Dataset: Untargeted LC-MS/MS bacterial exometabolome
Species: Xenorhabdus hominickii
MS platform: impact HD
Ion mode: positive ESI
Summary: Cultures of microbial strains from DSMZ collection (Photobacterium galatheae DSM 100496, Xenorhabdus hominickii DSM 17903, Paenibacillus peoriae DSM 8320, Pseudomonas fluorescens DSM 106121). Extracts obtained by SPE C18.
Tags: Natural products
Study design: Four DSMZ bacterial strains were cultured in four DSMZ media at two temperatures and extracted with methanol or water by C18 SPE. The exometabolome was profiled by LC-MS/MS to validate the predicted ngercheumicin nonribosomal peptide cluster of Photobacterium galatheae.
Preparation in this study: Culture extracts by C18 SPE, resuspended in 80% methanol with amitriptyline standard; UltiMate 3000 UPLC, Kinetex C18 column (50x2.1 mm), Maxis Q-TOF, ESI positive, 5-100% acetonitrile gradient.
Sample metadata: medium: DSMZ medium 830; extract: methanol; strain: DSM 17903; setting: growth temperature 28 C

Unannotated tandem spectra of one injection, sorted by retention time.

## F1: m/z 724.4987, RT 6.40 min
724.499 = 999, 548.461 = 284, 685.437 = 243, 163.977 = 166, 686.442 = 106, 549.467 = 100, 534.485 = 85, 561.486 = 72, 583.465 = 67, 184.858 = 57

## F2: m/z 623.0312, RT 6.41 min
623.031 = 999, 540.003 = 845, 558.014 = 306, 477.981 = 257, 393.961 = 200, 475.987 = 172, 351.945 = 102, 455.978 = 89, 415.965 = 88, 413.969 = 79

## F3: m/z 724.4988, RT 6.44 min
534.483 = 999, 724.499 = 721, 685.441 = 604, 552.494 = 499, 163.976 = 450, 535.491 = 379, 548.460 = 216, 583.464 = 206, 310.296 = 190, 561.485 = 184

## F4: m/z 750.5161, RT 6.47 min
750.517 = 999, 574.477 = 277, 575.482 = 137, 747.480 = 40, 576.484 = 20, 748.486 = 18, 198.994 = 11, 578.519 = 9, 407.213 = 7, 228.957 = 7

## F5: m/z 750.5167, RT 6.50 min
750.516 = 999, 574.482 = 404, 747.479 = 177, 575.485 = 118, 748.484 = 75, 577.525 = 66, 163.979 = 63, 184.860 = 55, 576.493 = 45, 606.571 = 33

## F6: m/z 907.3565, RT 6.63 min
907.357 = 999, 726.517 = 180, 727.513 = 67, 748.496 = 39, 247.145 = 21, 550.479 = 16, 575.510 = 16, 886.368 = 16, 119.048 = 14, 887.378 = 12

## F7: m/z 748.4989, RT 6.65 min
748.499 = 999, 576.495 = 762, 577.499 = 148, 730.489 = 44, 618.505 = 34, 160.950 = 21, 604.540 = 20, 220.978 = 19, 746.480 = 18, 572.457 = 17

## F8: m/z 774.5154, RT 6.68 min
774.516 = 999, 756.505 = 33, 757.507 = 21, 758.517 = 6, 712.523 = 6, 602.515 = 5

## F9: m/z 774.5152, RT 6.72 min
774.514 = 999, 602.514 = 48, 756.511 = 44, 603.510 = 26, 757.505 = 21, 220.976 = 10, 714.502 = 9, 194.976 = 9, 758.514 = 8, 713.525 = 7

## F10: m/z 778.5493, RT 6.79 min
778.549 = 999, 775.519 = 663, 776.522 = 278, 602.512 = 220, 603.515 = 120, 774.518 = 110, 757.506 = 27, 775.620 = 25, 604.523 = 20, 160.947 = 18

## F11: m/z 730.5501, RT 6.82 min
536.501 = 999, 537.504 = 369, 686.443 = 286, 554.513 = 274, 310.295 = 260, 292.283 = 136, 555.516 = 124, 244.206 = 122, 518.491 = 118, 478.225 = 114

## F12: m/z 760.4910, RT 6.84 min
760.491 = 999, 478.226 = 77, 167.949 = 69, 413.196 = 61, 563.522 = 53, 185.960 = 52, 441.228 = 41, 506.258 = 36, 327.212 = 35, 717.448 = 24

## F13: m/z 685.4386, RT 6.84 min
685.438 = 999, 549.485 = 863, 237.198 = 63, 494.489 = 53, 239.217 = 43, 109.060 = 39, 311.239 = 39, 280.245 = 36, 550.492 = 30, 313.259 = 29

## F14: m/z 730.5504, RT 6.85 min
536.501 = 999, 686.440 = 498, 537.503 = 423, 167.948 = 296, 554.511 = 282, 478.225 = 276, 413.198 = 256, 310.295 = 251, 244.206 = 198, 185.960 = 194

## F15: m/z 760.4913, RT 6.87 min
760.490 = 999, 478.226 = 84, 167.949 = 56, 413.196 = 53, 327.213 = 46, 590.513 = 44, 185.959 = 42, 563.524 = 34, 506.257 = 32, 717.450 = 29

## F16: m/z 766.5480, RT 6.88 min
766.549 = 999, 590.511 = 230, 591.514 = 86, 592.519 = 20, 763.503 = 10, 632.522 = 7, 572.489 = 5, 163.974 = 5, 678.447 = 5

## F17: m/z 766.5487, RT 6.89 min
766.549 = 999, 590.510 = 235, 591.515 = 102, 592.518 = 20, 632.524 = 7, 763.508 = 7, 102.085 = 6

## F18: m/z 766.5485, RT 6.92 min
766.548 = 999, 590.510 = 255, 591.514 = 91, 592.515 = 18, 576.531 = 7, 632.524 = 6

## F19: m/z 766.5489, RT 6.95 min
766.549 = 999, 590.511 = 307, 591.514 = 126, 576.535 = 81, 592.517 = 25, 324.312 = 19, 102.085 = 16, 763.500 = 16, 678.450 = 15, 577.533 = 15

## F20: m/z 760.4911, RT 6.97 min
760.491 = 999, 758.521 = 875, 413.197 = 71, 478.224 = 69, 167.947 = 46, 327.212 = 44, 185.962 = 40, 506.255 = 39, 740.509 = 38, 441.233 = 33

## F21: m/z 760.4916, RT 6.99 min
760.491 = 999, 758.519 = 567, 564.532 = 80, 327.211 = 67, 413.197 = 65, 167.947 = 63, 478.227 = 59, 185.962 = 56, 586.517 = 41, 565.535 = 36

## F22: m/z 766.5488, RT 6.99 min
766.548 = 999, 590.510 = 246, 576.533 = 193, 591.515 = 74, 763.561 = 71, 577.538 = 56, 594.547 = 54, 324.312 = 43, 306.301 = 29, 764.555 = 29

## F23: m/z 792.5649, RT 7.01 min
792.566 = 999, 789.532 = 404, 616.528 = 207, 734.475 = 194, 790.538 = 126, 617.534 = 102, 788.534 = 85, 549.486 = 63, 735.477 = 61, 732.503 = 33

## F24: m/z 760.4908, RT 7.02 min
760.490 = 999, 758.519 = 227, 564.533 = 173, 586.516 = 119, 413.199 = 81, 167.949 = 74, 478.228 = 67, 565.538 = 66, 327.214 = 56, 582.543 = 51

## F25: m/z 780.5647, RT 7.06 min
780.564 = 999, 604.528 = 237, 605.531 = 111, 778.543 = 26, 606.534 = 23, 590.553 = 20, 692.454 = 19, 777.533 = 15, 693.460 = 15, 223.069 = 15

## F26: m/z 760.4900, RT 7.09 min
760.491 = 999, 758.521 = 234, 564.534 = 88, 167.948 = 71, 413.196 = 65, 327.212 = 57, 478.224 = 56, 185.960 = 45, 441.228 = 45, 586.514 = 31

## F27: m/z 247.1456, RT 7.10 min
124.048 = 999, 148.051 = 159, 184.859 = 125, 165.082 = 73, 189.084 = 73, 125.049 = 60, 107.021 = 53, 166.983 = 49, 83.012 = 44, 107.924 = 41

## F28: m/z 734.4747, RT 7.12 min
734.474 = 999, 163.976 = 639, 597.484 = 515, 575.502 = 460, 695.465 = 347, 120.926 = 258, 413.198 = 122, 560.499 = 115, 732.505 = 111, 598.487 = 110

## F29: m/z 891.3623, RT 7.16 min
891.362 = 999, 712.492 = 31, 415.138 = 28, 772.534 = 17, 416.139 = 16, 773.541 = 13, 163.977 = 12, 734.470 = 11, 669.456 = 9, 499.196 = 8

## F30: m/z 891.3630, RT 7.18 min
891.362 = 999, 772.537 = 42, 415.136 = 38, 773.543 = 19, 712.490 = 14, 499.200 = 12, 416.137 = 12, 571.474 = 10, 163.977 = 8, 713.501 = 7

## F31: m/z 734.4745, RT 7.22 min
734.475 = 999, 163.976 = 942, 575.502 = 705, 597.486 = 687, 695.466 = 484, 120.926 = 386, 576.503 = 194, 413.200 = 190, 598.487 = 184, 167.948 = 105

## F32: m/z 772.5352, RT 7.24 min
772.535 = 999, 355.056 = 39, 754.527 = 34, 299.045 = 19, 600.536 = 16, 160.949 = 14, 755.529 = 13, 359.017 = 12, 223.040 = 10, 371.090 = 9

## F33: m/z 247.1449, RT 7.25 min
124.048 = 999, 165.082 = 158, 148.053 = 151, 107.017 = 102, 184.860 = 89, 125.050 = 48

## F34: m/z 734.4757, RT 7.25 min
734.474 = 999, 163.976 = 980, 597.484 = 710, 575.498 = 456, 695.465 = 451, 120.926 = 340, 576.507 = 181, 598.488 = 174, 413.196 = 123, 167.948 = 106

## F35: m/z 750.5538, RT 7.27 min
750.554 = 999, 574.517 = 340, 575.520 = 138, 560.536 = 43, 576.524 = 35, 324.311 = 17, 561.543 = 10, 578.549 = 9, 306.302 = 7, 616.532 = 7

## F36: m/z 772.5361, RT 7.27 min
772.536 = 999, 600.533 = 117, 355.057 = 36, 601.532 = 31, 754.524 = 29, 755.524 = 22, 578.549 = 20, 550.476 = 17, 299.044 = 15, 359.015 = 14

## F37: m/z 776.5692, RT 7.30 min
776.569 = 999, 600.531 = 282, 773.540 = 246, 601.535 = 135, 774.539 = 87, 772.534 = 51, 355.058 = 40, 576.493 = 32, 602.534 = 30, 579.551 = 21

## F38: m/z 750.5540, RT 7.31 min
750.553 = 999, 574.514 = 267, 560.539 = 148, 575.519 = 117, 324.312 = 55, 576.510 = 37, 578.546 = 34, 550.477 = 31, 561.544 = 29, 342.319 = 19

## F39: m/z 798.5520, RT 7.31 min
798.551 = 999, 795.585 = 360, 734.474 = 169, 576.498 = 156, 794.580 = 121, 796.589 = 117, 577.501 = 73, 184.857 = 57, 619.547 = 56, 186.968 = 54

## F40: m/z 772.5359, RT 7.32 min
772.535 = 999, 600.532 = 155, 578.551 = 107, 576.494 = 94, 550.483 = 87, 601.535 = 83, 577.501 = 45, 579.552 = 45, 184.860 = 42, 355.058 = 33

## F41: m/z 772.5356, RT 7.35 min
772.536 = 999, 576.493 = 138, 600.534 = 91, 577.497 = 56, 754.528 = 38, 578.547 = 26, 769.677 = 22, 550.484 = 21, 194.975 = 19, 601.534 = 18

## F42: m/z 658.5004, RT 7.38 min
576.496 = 999, 577.497 = 401, 598.478 = 118, 578.500 = 100, 599.481 = 55, 372.274 = 48, 104.949 = 26, 373.273 = 25, 193.054 = 20

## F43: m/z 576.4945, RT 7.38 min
576.497 = 999, 573.490 = 218, 562.521 = 142, 292.279 = 97, 574.496 = 91, 235.107 = 78, 184.860 = 69, 329.139 = 68, 181.057 = 65, 517.367 = 65

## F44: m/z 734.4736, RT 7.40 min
734.471 = 999, 163.975 = 574, 597.484 = 433, 575.500 = 413, 695.463 = 268, 120.926 = 158, 413.197 = 134, 576.507 = 119, 598.484 = 94, 478.226 = 75

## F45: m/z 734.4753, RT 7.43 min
734.475 = 999, 163.976 = 580, 597.486 = 443, 575.503 = 438, 695.465 = 283, 120.925 = 253, 413.197 = 140, 576.502 = 138, 598.483 = 114, 167.950 = 98

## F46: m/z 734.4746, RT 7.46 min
734.474 = 999, 163.976 = 532, 597.484 = 360, 575.501 = 351, 695.467 = 229, 120.926 = 192, 576.507 = 130, 413.197 = 115, 598.485 = 84, 478.224 = 65

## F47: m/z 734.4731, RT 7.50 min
734.474 = 999, 163.976 = 497, 597.484 = 368, 575.501 = 352, 695.465 = 255, 120.926 = 161, 413.195 = 122, 478.228 = 103, 167.947 = 81, 598.487 = 80

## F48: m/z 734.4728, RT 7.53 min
734.476 = 999, 163.976 = 547, 575.500 = 386, 597.484 = 349, 120.926 = 249, 695.460 = 247, 413.197 = 123, 598.490 = 108, 167.947 = 93, 478.225 = 72

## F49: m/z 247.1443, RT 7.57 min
124.048 = 999, 148.052 = 210, 107.017 = 176, 165.082 = 134, 83.012 = 90, 184.857 = 85, 82.896 = 47, 189.085 = 45, 166.976 = 45

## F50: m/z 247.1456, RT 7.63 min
124.048 = 999, 148.051 = 274, 165.081 = 148, 107.017 = 114, 166.975 = 111, 125.050 = 60, 82.898 = 56, 104.948 = 56, 184.862 = 54

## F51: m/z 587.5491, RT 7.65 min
587.549 = 999, 585.509 = 17, 519.264 = 15, 165.052 = 9, 301.892 = 8, 585.443 = 8, 520.270 = 8, 237.084 = 7, 318.913 = 7, 571.467 = 7

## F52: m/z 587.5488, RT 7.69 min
587.550 = 999, 519.256 = 15, 181.053 = 13, 585.526 = 9, 365.125 = 8, 329.142 = 8, 318.904 = 8, 547.904 = 7, 123.003 = 7, 221.092 = 7

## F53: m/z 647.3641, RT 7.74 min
647.364 = 999, 590.512 = 32, 591.510 = 16, 587.541 = 15, 644.528 = 13, 337.089 = 11, 645.500 = 10, 645.467 = 10, 186.967 = 8, 645.545 = 8

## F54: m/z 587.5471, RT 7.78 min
587.548 = 999, 519.256 = 25, 104.949 = 14, 520.262 = 14, 123.002 = 13, 585.528 = 12, 585.472 = 11, 184.858 = 10, 223.073 = 9, 325.108 = 8

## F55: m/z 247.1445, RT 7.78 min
124.048 = 999, 148.052 = 239, 125.048 = 198, 107.017 = 115, 166.973 = 102, 165.079 = 73, 83.013 = 70, 104.950 = 69, 80.897 = 52

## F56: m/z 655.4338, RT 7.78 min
655.435 = 999, 460.287 = 747, 590.511 = 439, 461.292 = 291, 591.516 = 198, 445.266 = 167, 446.263 = 86, 462.294 = 63, 519.260 = 55, 123.002 = 52

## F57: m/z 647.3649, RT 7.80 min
647.366 = 999, 608.419 = 139, 590.511 = 84, 591.516 = 53, 562.501 = 29, 609.427 = 29, 586.514 = 26, 645.492 = 24, 337.094 = 24, 587.553 = 19

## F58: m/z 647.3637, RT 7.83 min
647.364 = 999, 608.417 = 189, 590.509 = 86, 609.423 = 75, 80.898 = 61, 591.513 = 40, 587.544 = 38, 184.860 = 26, 337.090 = 25, 123.002 = 24

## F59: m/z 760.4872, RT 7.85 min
760.488 = 999, 478.227 = 108, 327.211 = 102, 590.504 = 87, 497.274 = 83, 413.198 = 75, 185.959 = 55, 100.066 = 45, 498.272 = 45, 441.225 = 44

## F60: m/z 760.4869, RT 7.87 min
760.490 = 999, 167.947 = 77, 185.959 = 77, 327.212 = 74, 102.083 = 64, 100.067 = 60, 590.511 = 59, 757.528 = 47, 441.223 = 45, 478.222 = 37

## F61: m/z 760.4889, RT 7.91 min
760.490 = 999, 100.068 = 88, 413.195 = 74, 185.960 = 69, 478.224 = 62, 588.493 = 52, 102.084 = 49, 167.947 = 48, 497.277 = 48, 608.417 = 46

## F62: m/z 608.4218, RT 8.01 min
608.422 = 999, 104.950 = 104, 186.969 = 69, 295.133 = 54, 184.861 = 53, 217.057 = 48, 605.293 = 40, 605.427 = 40, 123.003 = 39, 134.965 = 39

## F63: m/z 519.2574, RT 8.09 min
519.258 = 999, 104.949 = 44, 517.372 = 37, 293.158 = 20, 517.283 = 19, 123.002 = 19, 176.037 = 19, 123.076 = 16, 211.070 = 16, 209.921 = 15

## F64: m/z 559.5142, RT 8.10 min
559.516 = 999, 181.054 = 66, 557.494 = 60, 104.949 = 47, 486.429 = 39, 501.378 = 39, 123.002 = 38, 557.369 = 37, 175.005 = 35, 557.294 = 31

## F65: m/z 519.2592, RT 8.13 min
519.259 = 999, 104.949 = 66, 517.465 = 38, 186.969 = 30, 132.950 = 25, 175.005 = 24, 517.368 = 23, 517.308 = 23, 123.077 = 19, 172.949 = 19

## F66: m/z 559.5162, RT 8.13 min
559.517 = 999, 519.268 = 68, 557.492 = 60, 184.860 = 54, 219.038 = 40, 132.950 = 36, 228.963 = 35, 123.001 = 31, 162.016 = 29, 183.035 = 29

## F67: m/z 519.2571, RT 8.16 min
519.256 = 999, 517.366 = 32, 517.462 = 31, 444.377 = 25, 123.080 = 23, 517.234 = 22, 123.001 = 21, 186.965 = 17, 104.949 = 16, 191.020 = 15

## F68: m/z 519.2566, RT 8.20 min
519.256 = 999, 104.950 = 42, 123.078 = 36, 186.966 = 26, 517.469 = 26, 517.367 = 25, 439.214 = 21, 205.022 = 20, 437.186 = 19, 517.277 = 19

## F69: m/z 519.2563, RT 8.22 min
519.257 = 999, 123.078 = 33, 176.034 = 26, 517.382 = 23, 132.949 = 21, 181.055 = 19, 444.378 = 19, 517.272 = 19, 186.967 = 18, 179.038 = 18

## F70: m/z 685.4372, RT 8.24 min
685.437 = 999

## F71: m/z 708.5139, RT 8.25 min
607.390 = 999, 551.325 = 875, 663.456 = 823, 495.261 = 817, 608.395 = 622, 552.331 = 416, 664.455 = 305, 571.464 = 222, 163.977 = 218, 549.484 = 213

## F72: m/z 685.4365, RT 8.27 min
685.436 = 999

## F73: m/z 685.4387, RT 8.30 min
685.438 = 999

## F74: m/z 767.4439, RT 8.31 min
685.438 = 999, 686.443 = 478, 687.442 = 118, 102.084 = 72, 104.950 = 23

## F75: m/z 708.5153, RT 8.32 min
607.390 = 999, 551.326 = 954, 663.454 = 675, 495.261 = 647, 664.456 = 416, 608.395 = 406, 552.331 = 320, 496.268 = 209, 163.977 = 140, 549.485 = 120

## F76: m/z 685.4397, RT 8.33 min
685.440 = 999

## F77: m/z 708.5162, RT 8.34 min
551.328 = 999, 607.393 = 799, 495.262 = 758, 663.457 = 757, 608.395 = 419, 664.460 = 400, 552.332 = 333, 496.267 = 182, 439.194 = 134, 609.395 = 127

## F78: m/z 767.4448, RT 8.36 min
685.440 = 999, 686.444 = 447, 687.446 = 109, 102.085 = 61

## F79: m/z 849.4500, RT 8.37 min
685.438 = 999, 686.443 = 438, 687.446 = 131, 104.950 = 54, 186.967 = 38, 688.446 = 21

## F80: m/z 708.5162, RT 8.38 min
607.394 = 999, 551.327 = 827, 663.457 = 764, 495.263 = 728, 608.396 = 358, 552.331 = 337, 664.458 = 315, 496.266 = 298, 439.199 = 160, 571.469 = 129

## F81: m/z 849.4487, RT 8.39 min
685.438 = 999, 686.443 = 452, 687.445 = 119, 104.949 = 59, 186.966 = 45

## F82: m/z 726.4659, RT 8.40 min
685.438 = 999, 686.442 = 490, 687.445 = 111

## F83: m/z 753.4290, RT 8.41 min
685.438 = 999, 686.442 = 452, 88.065 = 152, 687.446 = 101, 90.044 = 34, 551.323 = 27, 607.390 = 24

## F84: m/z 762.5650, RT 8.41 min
685.439 = 999, 686.441 = 145, 102.084 = 113, 100.068 = 98, 760.492 = 46, 551.327 = 23

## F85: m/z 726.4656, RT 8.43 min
685.439 = 999, 686.442 = 485, 687.446 = 114

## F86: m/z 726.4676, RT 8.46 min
685.439 = 999, 686.443 = 491, 687.446 = 110

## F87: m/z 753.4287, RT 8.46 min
685.438 = 999, 686.441 = 486, 88.066 = 111, 687.442 = 76, 608.396 = 23, 90.046 = 23

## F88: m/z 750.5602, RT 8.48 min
685.442 = 999, 686.443 = 289, 88.065 = 174, 687.448 = 71, 663.453 = 36, 607.407 = 31, 551.328 = 29, 748.491 = 29, 90.045 = 26, 495.268 = 25

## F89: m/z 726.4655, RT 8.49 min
685.438 = 999, 686.442 = 490, 687.445 = 111

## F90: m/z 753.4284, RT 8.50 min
685.439 = 999, 686.442 = 481, 88.065 = 197, 687.443 = 94, 551.331 = 32, 703.450 = 31, 607.388 = 25, 751.551 = 24, 750.548 = 22, 574.521 = 21

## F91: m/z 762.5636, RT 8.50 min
685.439 = 999, 100.068 = 122, 686.441 = 121, 102.084 = 120, 760.491 = 117, 551.324 = 41, 663.462 = 28, 607.391 = 26

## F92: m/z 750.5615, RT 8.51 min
685.440 = 999, 686.442 = 262, 88.065 = 222, 687.454 = 45, 495.259 = 42, 551.329 = 32, 608.398 = 29, 750.566 = 29, 607.400 = 28, 748.487 = 27

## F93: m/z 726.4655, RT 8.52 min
685.438 = 999, 686.441 = 489, 687.445 = 110

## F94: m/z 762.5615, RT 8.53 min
685.437 = 999, 102.084 = 169, 686.439 = 154, 100.068 = 123, 760.494 = 87, 663.453 = 35, 551.326 = 26, 607.391 = 26

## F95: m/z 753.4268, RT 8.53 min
685.438 = 999, 686.440 = 454, 88.065 = 221, 687.442 = 118, 607.389 = 46, 551.326 = 42, 663.453 = 38, 751.553 = 34, 90.045 = 31, 750.562 = 31

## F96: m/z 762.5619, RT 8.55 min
685.437 = 999, 102.084 = 139, 100.069 = 122, 686.441 = 121, 760.493 = 118, 551.330 = 34, 607.386 = 34, 663.457 = 34, 495.259 = 23

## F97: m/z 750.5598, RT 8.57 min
685.437 = 999, 686.441 = 317, 88.065 = 187, 687.441 = 76, 86.048 = 49, 748.485 = 45, 90.044 = 45, 663.452 = 44, 607.384 = 43, 551.325 = 32

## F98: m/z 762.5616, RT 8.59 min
685.439 = 999, 100.068 = 226, 102.083 = 197, 760.488 = 166, 686.436 = 130, 663.455 = 61, 607.396 = 50, 551.326 = 32, 104.950 = 27, 83.039 = 26

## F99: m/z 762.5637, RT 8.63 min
685.437 = 999, 760.494 = 248, 100.068 = 186, 102.084 = 178, 686.441 = 108, 663.461 = 54, 607.393 = 52, 478.223 = 44, 104.949 = 35, 608.394 = 35

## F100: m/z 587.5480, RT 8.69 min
587.546 = 999, 519.255 = 76, 585.532 = 72, 318.903 = 46, 565.912 = 45, 585.439 = 44, 197.055 = 39, 209.050 = 37, 146.967 = 34, 585.284 = 34
